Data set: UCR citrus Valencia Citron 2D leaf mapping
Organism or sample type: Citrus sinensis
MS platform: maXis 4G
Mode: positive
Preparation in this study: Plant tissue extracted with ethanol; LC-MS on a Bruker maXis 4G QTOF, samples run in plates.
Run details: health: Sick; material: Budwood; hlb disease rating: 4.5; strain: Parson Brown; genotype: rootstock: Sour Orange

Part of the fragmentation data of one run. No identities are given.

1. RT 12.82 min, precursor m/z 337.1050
data <- data.frame(mz = c(158.9602, 197.0660, 211.8950, 220.8790, 236.9898, 254.8433, 256.1478, 258.8626, 259.1025, 269.0814, 295.1565, 296.3158, 312.8707, 335.1123, 335.2474, 337.1037),
  intensity = c(5, 8, 6, 9, 8, 11, 12, 13, 10, 7, 9, 8, 7, 9, 6, 100))

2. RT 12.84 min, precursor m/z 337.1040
data <- data.frame(mz = c(80.9483, 135.1134, 167.9315, 176.0792, 208.8740, 218.8745, 229.9574, 237.0743, 263.0089, 268.2625, 270.8597, 298.1608, 313.8646, 335.2216, 337.1048),
  intensity = c(5, 7, 11, 8, 8, 5, 11, 5, 7, 7, 12, 7, 6, 8, 100))

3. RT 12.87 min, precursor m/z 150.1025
data <- data.frame(mz = c(80.9504, 116.9726, 123.0902, 124.0379, 125.9936, 133.9316, 150.0999),
  intensity = c(14, 10, 10, 9, 9, 10, 100))

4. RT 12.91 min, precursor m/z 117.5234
data <- data.frame(mz = c(76.9353, 77.9329),
  intensity = c(100, 65))

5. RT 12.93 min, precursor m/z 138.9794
data <- data.frame(mz = c(80.9457, 96.0533, 96.0815, 98.0749, 99.0797, 110.0725, 116.9702, 120.0441, 121.9554, 122.1535, 134.9865),
  intensity = c(16, 18, 16, 35, 32, 23, 100, 24, 19, 15, 22))

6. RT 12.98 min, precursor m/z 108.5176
data <- data.frame(mz = c(107.9462, 108.0565, 108.0807, 108.5181, 108.7769),
  intensity = c(24, 36, 26, 100, 20))

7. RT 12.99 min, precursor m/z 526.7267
data <- data.frame(mz = c(82.9408, 96.9214, 184.8839, 189.0239, 190.9000, 240.1455, 268.2687, 320.8687, 356.8772, 357.1628, 360.7852, 384.7284, 385.1888, 413.1747, 453.4879, 478.7068, 484.9966, 486.8184),
  intensity = c(12, 21, 10, 10, 100, 12, 13, 11, 10, 16, 11, 12, 10, 10, 10, 17, 19, 10))

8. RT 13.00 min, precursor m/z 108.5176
data <- data.frame(mz = c(78.9955, 99.5132, 100.5085, 108.5172),
  intensity = c(65, 100, 59, 82))

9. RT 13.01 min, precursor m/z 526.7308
data <- data.frame(mz = c(136.1028, 148.0530, 160.9834, 162.9037, 188.1072, 188.9069, 190.9019, 210.9173, 218.0780, 227.2345, 299.1005, 320.8929, 320.9512, 325.7932, 361.1006, 485.0584, 506.7180, 523.6189),
  intensity = c(12, 9, 9, 16, 10, 8, 100, 11, 8, 9, 11, 12, 8, 10, 8, 12, 15, 14))

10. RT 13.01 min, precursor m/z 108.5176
data <- data.frame(mz = c(97.0097, 98.0137),
  intensity = c(54, 100))

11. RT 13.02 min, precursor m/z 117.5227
data <- data.frame(mz = c(75.0574),
  intensity = c(100))

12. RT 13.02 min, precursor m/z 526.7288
data <- data.frame(mz = c(120.0455, 184.8886, 190.9010, 191.9052, 208.9117, 220.8432, 222.9124, 225.1817, 242.8600, 268.0285, 281.0869, 290.8265, 323.9482, 362.9837, 398.7336, 409.7679, 422.9907, 523.6363),
  intensity = c(11, 19, 100, 19, 28, 9, 10, 9, 18, 9, 15, 9, 10, 8, 9, 9, 15, 14))

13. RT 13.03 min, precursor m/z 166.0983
data <- data.frame(mz = c(83.0629, 83.0836, 124.0874, 125.0612, 125.0845, 125.1108, 126.0544, 135.9767, 137.0828, 138.0997, 148.0855, 150.0931, 156.0673, 166.1010),
  intensity = c(20, 10, 25, 21, 10, 15, 9, 10, 9, 14, 31, 16, 10, 100))

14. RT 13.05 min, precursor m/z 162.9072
data <- data.frame(mz = c(88.0396, 117.9792, 119.9065, 122.0839, 124.0863, 127.9667, 135.9718, 141.9836, 143.9584, 159.9764),
  intensity = c(52, 55, 55, 52, 91, 100, 61, 52, 33, 61))

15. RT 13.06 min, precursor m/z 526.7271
data <- data.frame(mz = c(141.1666, 162.8880, 190.0605, 190.1376, 190.9019, 197.0352, 204.0750, 216.1086, 228.0414, 275.0055, 276.9330, 281.0502, 301.8785, 306.2666, 324.8046, 358.8126, 362.8116, 466.1803),
  intensity = c(11, 13, 10, 9, 100, 12, 9, 10, 9, 9, 10, 9, 10, 10, 10, 11, 15, 14))

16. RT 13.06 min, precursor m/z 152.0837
data <- data.frame(mz = c(111.0622, 125.1099, 133.9375, 135.0832),
  intensity = c(79, 79, 72, 100))

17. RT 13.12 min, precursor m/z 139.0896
data <- data.frame(mz = c(98.0603, 116.9675, 117.9573, 117.9750, 118.9609, 119.9516, 126.9696, 139.0900),
  intensity = c(7, 9, 7, 5, 5, 7, 5, 100))

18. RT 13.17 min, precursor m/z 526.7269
data <- data.frame(mz = c(80.9462, 115.9732, 158.0522, 190.7991, 190.9009, 192.8970, 203.0181, 206.9184, 208.9053, 242.1929, 267.0990, 285.8355, 310.3146, 342.7722, 358.1469, 406.9371, 415.1134, 524.8453),
  intensity = c(11, 13, 11, 18, 100, 11, 13, 12, 13, 15, 12, 16, 11, 20, 12, 11, 11, 11))

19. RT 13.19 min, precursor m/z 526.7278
data <- data.frame(mz = c(87.9759, 90.9781, 98.9172, 107.9716, 124.0890, 160.9114, 162.9328, 188.0480, 188.8987, 190.9016, 192.8999, 208.9085, 226.9512, 284.0965, 305.0855, 311.1157, 428.9667, 476.8329),
  intensity = c(9, 13, 9, 10, 8, 10, 7, 11, 10, 100, 25, 32, 19, 8, 8, 10, 8, 15))

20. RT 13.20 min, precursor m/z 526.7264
data <- data.frame(mz = c(80.9469, 90.9800, 172.9822, 182.8905, 184.8874, 188.9032, 190.9017, 191.9071, 208.9125, 210.9820, 303.0807, 358.8075, 358.9774, 360.8510, 428.8380, 470.7101, 486.8089, 524.6183),
  intensity = c(12, 15, 10, 10, 8, 8, 100, 17, 21, 9, 8, 11, 9, 11, 7, 9, 8, 19))

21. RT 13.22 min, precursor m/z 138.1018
data <- data.frame(mz = c(80.9466, 97.0756, 116.9729, 117.9622, 120.9634, 134.9805, 138.1007),
  intensity = c(15, 13, 6, 12, 10, 8, 100))

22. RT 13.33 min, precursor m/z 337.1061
data <- data.frame(mz = c(80.9424, 82.9462, 111.1156, 168.8697, 184.8879, 223.8641, 225.0903, 254.1435, 296.1916, 335.2311, 337.1045),
  intensity = c(5, 8, 5, 5, 6, 6, 9, 7, 3, 7, 100))

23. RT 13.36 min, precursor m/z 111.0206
data <- data.frame(mz = c(82.0634, 88.0046, 88.9825, 88.9998, 94.9481, 97.0097, 98.0057, 100.0108, 101.0089, 102.9581, 106.0155, 107.0116, 108.9216, 109.0004, 109.0197, 111.0192),
  intensity = c(5, 55, 10, 8, 11, 100, 26, 6, 7, 6, 54, 6, 3, 5, 6, 14))

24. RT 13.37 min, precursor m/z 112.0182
data <- data.frame(mz = c(78.9984, 83.9954, 84.9442, 87.9092, 88.0031, 89.0010, 89.9959, 97.0107, 98.0098, 99.0033, 100.0150, 104.0426, 106.0149, 107.0129, 109.0208, 112.0169),
  intensity = c(13, 6, 6, 8, 22, 3, 8, 86, 40, 5, 15, 7, 100, 57, 45, 5))

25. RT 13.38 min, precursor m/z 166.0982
data <- data.frame(mz = c(80.9462, 81.0720, 98.0669, 107.0825, 108.0910, 122.0654, 124.0893, 124.1086, 125.0784, 135.0450, 148.0875, 151.0738, 166.0993),
  intensity = c(21, 12, 5, 8, 9, 7, 24, 7, 29, 7, 10, 8, 100))

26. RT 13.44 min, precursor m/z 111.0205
data <- data.frame(mz = c(88.0036, 89.0016, 92.9038, 93.0743, 97.0097, 97.0491, 97.9405, 98.0079, 100.0101, 106.0144, 107.0126, 109.0197, 111.0214),
  intensity = c(55, 12, 6, 3, 100, 7, 10, 19, 20, 48, 7, 33, 32))

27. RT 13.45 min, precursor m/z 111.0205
data <- data.frame(mz = c(78.9963, 88.0040, 89.0032, 96.9748, 97.0101, 98.0077, 99.0036, 101.0136, 106.0151, 106.1169, 107.0139, 109.0188, 111.0227),
  intensity = c(6, 49, 15, 10, 100, 16, 6, 6, 60, 4, 12, 39, 61))

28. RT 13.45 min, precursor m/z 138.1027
data <- data.frame(mz = c(96.0730, 110.0726, 115.9602, 116.9752, 134.9824, 138.1057),
  intensity = c(8, 10, 8, 15, 7, 100))

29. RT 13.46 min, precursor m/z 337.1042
data <- data.frame(mz = c(107.9693, 132.9901, 162.9971, 163.0683, 167.9217, 190.8988, 200.9601, 209.1907, 212.2077, 255.1396, 267.0620, 276.0820, 296.2116, 299.1940, 300.8042, 317.2290, 324.7482, 337.1034),
  intensity = c(13, 5, 6, 8, 9, 7, 5, 6, 6, 5, 6, 6, 6, 6, 5, 9, 11, 100))

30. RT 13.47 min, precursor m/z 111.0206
data <- data.frame(mz = c(79.0000, 87.9841, 88.0054, 97.0100, 97.0785, 98.0032, 99.8790, 100.0156, 100.9773, 101.0125, 106.0152, 109.0207, 109.0780, 111.0211),
  intensity = c(11, 11, 53, 95, 12, 22, 6, 32, 16, 10, 100, 46, 12, 42))

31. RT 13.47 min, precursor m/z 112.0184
data <- data.frame(mz = c(79.0000, 86.0599, 88.0052, 89.0013, 91.0056, 97.0095, 98.0066, 99.0054, 100.9018, 106.0147, 107.0114, 107.9285, 109.0194, 110.0177, 112.0211),
  intensity = c(8, 5, 19, 26, 8, 100, 36, 16, 3, 86, 30, 6, 32, 14, 8))

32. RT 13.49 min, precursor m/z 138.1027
data <- data.frame(mz = c(80.9491, 96.0435, 97.0777, 111.0835, 115.9613, 116.9736, 121.0760, 123.0820, 135.9740, 138.1041),
  intensity = c(6, 11, 7, 6, 6, 8, 8, 5, 7, 100))

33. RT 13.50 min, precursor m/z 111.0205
data <- data.frame(mz = c(88.0050, 97.0094, 98.0074, 100.0114, 101.0091, 105.8666, 106.0145, 107.0141, 109.0194, 111.0208),
  intensity = c(25, 100, 10, 14, 3, 3, 60, 10, 26, 15))

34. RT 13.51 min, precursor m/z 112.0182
data <- data.frame(mz = c(78.9986, 88.0044, 94.0640, 97.0114, 98.0061, 100.0129, 106.0155, 107.0118, 109.0187, 110.0165),
  intensity = c(6, 31, 5, 100, 22, 13, 44, 18, 34, 5))

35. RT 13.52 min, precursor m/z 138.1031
data <- data.frame(mz = c(80.9463, 97.0746, 116.9743, 121.0810, 122.0738, 124.8984, 134.9850, 138.1053),
  intensity = c(8, 7, 9, 9, 12, 5, 6, 100))

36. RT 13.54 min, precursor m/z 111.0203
data <- data.frame(mz = c(88.0040, 89.0031, 97.0100, 98.0052, 98.8544, 106.0153, 107.0166, 107.9809, 109.0193, 111.0240),
  intensity = c(61, 8, 100, 25, 5, 98, 20, 5, 39, 9))

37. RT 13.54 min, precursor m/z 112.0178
data <- data.frame(mz = c(83.0580, 88.0052, 89.0031, 97.0089, 97.0792, 98.0063, 99.0067, 100.0107, 103.9818, 106.0144, 106.9300, 107.0119, 107.8471, 108.9965, 109.0196, 110.0139),
  intensity = c(9, 26, 26, 100, 10, 62, 8, 7, 9, 67, 9, 24, 7, 8, 21, 8))

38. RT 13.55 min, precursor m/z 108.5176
data <- data.frame(mz = c(97.0069, 106.0118),
  intensity = c(84, 100))

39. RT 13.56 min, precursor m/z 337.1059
data <- data.frame(mz = c(143.0874, 158.9361, 158.9652, 176.9715, 184.8834, 195.0309, 212.9014, 229.0818, 242.1698, 247.1090, 279.2686, 290.8355, 319.1897, 326.8885, 334.9986, 335.1276, 335.1820, 337.1098),
  intensity = c(8, 9, 11, 9, 8, 23, 9, 8, 9, 13, 8, 12, 10, 7, 9, 13, 9, 100))

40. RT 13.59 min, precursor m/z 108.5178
data <- data.frame(mz = c(79.9411, 98.0160, 98.9452),
  intensity = c(100, 72, 51))

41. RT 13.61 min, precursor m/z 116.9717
data <- data.frame(mz = c(74.9374, 92.9481, 110.9614, 116.9720),
  intensity = c(22, 7, 6, 100))

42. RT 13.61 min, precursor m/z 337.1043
data <- data.frame(mz = c(80.9481, 82.9449, 90.9772, 132.9867, 158.9371, 162.9057, 167.9198, 170.8887, 193.0010, 226.9515, 277.1357, 291.1360, 314.8952, 335.1315, 335.2200, 337.1072),
  intensity = c(8, 8, 11, 7, 7, 10, 9, 6, 7, 8, 4, 7, 5, 11, 6, 100))

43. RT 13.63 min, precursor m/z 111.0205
data <- data.frame(mz = c(79.9965, 82.0610, 82.9361, 83.0591, 88.0041, 89.0045, 97.0098, 98.0068, 98.8588, 100.0098, 106.0150, 106.9487, 107.0123, 109.0220, 111.0195),
  intensity = c(10, 7, 6, 7, 24, 7, 80, 6, 9, 10, 100, 8, 6, 20, 25))

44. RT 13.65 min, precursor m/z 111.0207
data <- data.frame(mz = c(82.9370, 83.0589, 88.0040, 89.0008, 97.0082, 98.0086, 100.0153, 101.0109, 106.0150, 107.0140, 109.0232, 111.0226),
  intensity = c(9, 9, 77, 34, 64, 20, 26, 19, 100, 34, 9, 15))

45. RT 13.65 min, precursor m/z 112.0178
data <- data.frame(mz = c(74.9380, 88.0098, 89.0023, 96.9832, 97.0101, 98.0063, 100.0174, 101.0119, 106.0149, 107.0133, 109.0194, 110.0162, 112.0205),
  intensity = c(5, 13, 14, 9, 100, 49, 31, 15, 90, 44, 40, 10, 10))

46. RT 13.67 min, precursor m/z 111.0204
data <- data.frame(mz = c(83.9943, 88.0032, 94.0427, 94.0654, 97.0113, 98.0071, 100.0128, 101.0144, 106.0146, 107.0012, 109.0202),
  intensity = c(8, 49, 15, 19, 85, 25, 23, 9, 100, 9, 20))

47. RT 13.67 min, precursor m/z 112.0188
data <- data.frame(mz = c(88.0083, 89.0034, 92.0063, 97.0097, 99.0020, 100.0165, 102.9554, 106.0163, 107.0140, 109.0257, 109.1320),
  intensity = c(39, 34, 11, 100, 10, 22, 10, 75, 27, 17, 7))

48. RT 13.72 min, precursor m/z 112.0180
data <- data.frame(mz = c(78.9978, 81.0960, 83.9986, 86.0620, 88.0038, 89.0044, 97.0092, 97.0623, 98.0072, 99.0089, 100.0144, 106.0137, 107.0117, 108.0106, 108.9962, 109.0179, 110.0154, 112.0141),
  intensity = c(8, 6, 8, 5, 32, 6, 100, 5, 31, 5, 20, 84, 28, 7, 6, 16, 7, 19))

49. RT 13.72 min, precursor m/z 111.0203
data <- data.frame(mz = c(78.9969, 88.0049, 97.0098, 98.0070, 100.0134, 101.0080, 106.0149, 106.0802, 107.0142, 107.8608, 108.9980, 109.0184),
  intensity = c(8, 32, 100, 8, 12, 6, 66, 6, 49, 3, 9, 28))

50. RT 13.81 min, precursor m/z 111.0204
data <- data.frame(mz = c(75.9454, 83.0616, 87.0043, 88.0031, 89.0045, 96.9837, 97.0098, 98.0043, 100.0135, 106.0151, 107.0117, 109.0195, 111.0209),
  intensity = c(6, 11, 11, 70, 16, 7, 100, 11, 10, 96, 18, 12, 10))

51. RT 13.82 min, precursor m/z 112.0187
data <- data.frame(mz = c(79.9981, 83.0609, 87.9878, 88.0040, 88.0729, 88.9589, 89.0012, 97.0092, 98.0104, 99.0119, 100.0155, 101.0097, 106.0143, 107.0133, 108.9976, 109.0179, 110.0189, 112.0182),
  intensity = c(5, 3, 4, 25, 5, 4, 10, 100, 24, 3, 12, 5, 59, 10, 4, 6, 7, 4))

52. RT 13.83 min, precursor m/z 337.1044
data <- data.frame(mz = c(87.9751, 107.9679, 132.9892, 150.0249, 162.9080, 176.9751, 194.2113, 204.0754, 215.0928, 240.2234, 249.1675, 249.9072, 269.0143, 269.1050, 277.1146, 334.9693, 335.1213, 337.1069),
  intensity = c(8, 9, 15, 10, 17, 5, 10, 10, 9, 9, 13, 10, 15, 6, 9, 10, 8, 100))

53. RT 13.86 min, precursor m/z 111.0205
data <- data.frame(mz = c(83.0610, 88.0014, 94.0686, 97.0102, 98.0038, 101.0137, 103.0160, 106.0154, 107.8620, 109.0214, 111.0191),
  intensity = c(14, 31, 13, 100, 29, 18, 10, 43, 8, 13, 12))

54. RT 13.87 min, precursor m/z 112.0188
data <- data.frame(mz = c(83.0619, 88.0058, 89.0017, 91.0089, 94.0657, 96.0421, 96.9149, 97.0086, 97.1123, 98.0075, 98.1130, 100.0085, 105.9771, 106.0139, 106.1170, 107.0113, 109.0176, 112.0188),
  intensity = c(8, 38, 28, 13, 7, 6, 10, 100, 5, 58, 5, 9, 10, 79, 8, 16, 54, 17))

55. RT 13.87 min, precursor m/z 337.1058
data <- data.frame(mz = c(90.9792, 121.9726, 162.1008, 190.8949, 198.8645, 221.1899, 243.0203, 263.1276, 268.9656, 284.1056, 288.9884, 314.9990, 321.3140, 333.3652, 335.2239, 337.1047),
  intensity = c(7, 6, 8, 7, 7, 9, 9, 7, 9, 8, 13, 4, 6, 5, 5, 100))

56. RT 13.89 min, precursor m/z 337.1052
data <- data.frame(mz = c(80.9489, 121.0789, 132.8739, 150.8420, 156.1412, 162.9036, 191.0441, 203.1165, 221.1164, 221.1821, 226.0517, 270.9722, 273.1316, 296.3239, 314.2043, 321.3122, 335.2226, 337.1057),
  intensity = c(11, 15, 10, 6, 12, 14, 8, 12, 12, 9, 11, 9, 9, 10, 12, 9, 9, 100))

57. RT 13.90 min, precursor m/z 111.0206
data <- data.frame(mz = c(88.0045, 89.0026, 93.0047, 97.0099, 98.0096, 100.0100, 106.0143, 107.0154, 109.0191, 109.0781, 111.0222),
  intensity = c(38, 8, 8, 100, 17, 16, 54, 19, 8, 6, 14))

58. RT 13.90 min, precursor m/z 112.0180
data <- data.frame(mz = c(79.0006, 88.0060, 89.0024, 97.0093, 98.0083, 99.0089, 100.0178, 102.9536, 106.0153, 106.9976, 107.0168, 107.9365, 109.0209, 110.0170),
  intensity = c(6, 16, 13, 100, 19, 10, 6, 8, 39, 8, 9, 5, 22, 9))

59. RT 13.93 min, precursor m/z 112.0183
data <- data.frame(mz = c(88.0045, 88.9991, 97.0100, 98.0070, 100.0119, 105.8877, 106.0150, 107.0126, 108.0113, 109.0148, 110.0172),
  intensity = c(26, 11, 98, 22, 6, 9, 100, 8, 7, 12, 31))

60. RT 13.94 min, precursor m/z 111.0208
data <- data.frame(mz = c(78.9995, 79.9954, 88.0047, 89.0018, 91.8646, 93.0021, 97.0089, 100.0140, 101.0116, 101.8667, 106.0164, 109.0179),
  intensity = c(10, 13, 24, 8, 6, 8, 100, 13, 12, 9, 45, 12))

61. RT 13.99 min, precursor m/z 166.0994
data <- data.frame(mz = c(80.9470, 82.9452, 83.0470, 97.0757, 107.9594, 123.0636, 124.0852, 125.0430, 125.0906, 126.0998, 147.0912, 148.0921, 150.0626, 166.1013),
  intensity = c(13, 7, 14, 13, 6, 6, 35, 6, 6, 6, 7, 7, 10, 100))

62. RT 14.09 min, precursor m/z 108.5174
data <- data.frame(mz = c(107.9630, 108.0522, 108.5159),
  intensity = c(46, 37, 100))

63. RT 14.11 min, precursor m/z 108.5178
data <- data.frame(mz = c(93.0447),
  intensity = c(100))

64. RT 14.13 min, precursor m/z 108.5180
data <- data.frame(mz = c(80.9411, 107.0097),
  intensity = c(41, 100))

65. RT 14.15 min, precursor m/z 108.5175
data <- data.frame(mz = c(107.9685, 108.0534, 108.5128),
  intensity = c(40, 32, 100))

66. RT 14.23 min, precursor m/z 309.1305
data <- data.frame(mz = c(107.9660, 117.9516, 142.0099, 146.9131, 170.9657, 202.1029, 222.9918, 223.1041, 231.0830, 239.2150, 262.8754, 266.1433, 267.7278, 268.1817, 268.2991, 268.9972, 307.1131, 309.1294),
  intensity = c(15, 5, 7, 8, 7, 6, 8, 8, 8, 6, 10, 11, 6, 6, 17, 8, 6, 100))

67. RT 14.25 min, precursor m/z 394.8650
data <- data.frame(mz = c(90.9757, 107.9684, 147.0000, 158.9665, 170.9666, 176.9757, 189.0565, 190.8986, 195.1064, 212.0927, 226.9514, 228.9200, 243.9425, 252.1386, 283.1637, 328.0670, 393.2144, 393.2834),
  intensity = c(42, 10, 7, 27, 12, 13, 8, 9, 7, 8, 100, 8, 7, 7, 8, 10, 15, 10))

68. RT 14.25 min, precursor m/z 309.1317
data <- data.frame(mz = c(80.9431, 82.9443, 90.9787, 107.9678, 158.9674, 159.9705, 174.9429, 192.0936, 192.9894, 219.1006, 242.9291, 252.1487, 262.8713, 267.0250, 268.9763, 307.1941, 307.3005, 309.1306),
  intensity = c(7, 5, 13, 10, 17, 10, 12, 6, 6, 9, 8, 7, 12, 8, 9, 15, 7, 100))

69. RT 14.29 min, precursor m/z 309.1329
data <- data.frame(mz = c(80.9476, 90.9753, 138.9067, 140.8977, 173.0673, 184.8865, 217.0132, 240.9597, 267.0972, 286.8544, 307.1998, 309.1327),
  intensity = c(8, 6, 9, 15, 10, 6, 11, 8, 8, 10, 8, 100))

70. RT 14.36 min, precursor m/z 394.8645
data <- data.frame(mz = c(80.9463, 87.9821, 90.9775, 107.9732, 122.9846, 144.9854, 151.1141, 158.9652, 184.8859, 195.1024, 226.9532, 250.9681, 256.8810, 273.8927, 328.9149, 335.3322, 337.0894, 347.9513),
  intensity = c(14, 17, 100, 16, 10, 11, 10, 57, 20, 10, 86, 9, 10, 12, 10, 9, 21, 8))

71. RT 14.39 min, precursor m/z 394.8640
data <- data.frame(mz = c(90.9466, 90.9773, 97.0997, 107.9691, 109.9946, 158.9648, 168.0642, 190.8836, 226.9497, 228.8725, 228.9519, 242.8504, 252.1157, 284.8127, 287.9733, 354.3961, 393.2161, 393.2935),
  intensity = c(9, 79, 12, 8, 20, 45, 12, 10, 100, 14, 9, 17, 9, 8, 8, 11, 18, 11))

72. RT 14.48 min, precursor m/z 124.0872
data <- data.frame(mz = c(83.0589, 124.0871),
  intensity = c(2, 100))

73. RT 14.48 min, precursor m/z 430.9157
data <- data.frame(mz = c(80.9456, 90.9756, 158.0133, 158.9630, 184.8896, 188.9615, 190.9058, 226.9511, 226.9922, 227.9553, 232.8916, 259.1472, 259.8818, 261.9538, 294.9393, 295.0932, 305.9828, 388.8547),
  intensity = c(7, 46, 7, 52, 6, 8, 8, 100, 9, 6, 8, 9, 8, 8, 24, 7, 7, 7))

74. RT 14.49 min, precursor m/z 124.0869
data <- data.frame(mz = c(83.0606, 124.0868),
  intensity = c(1, 100))
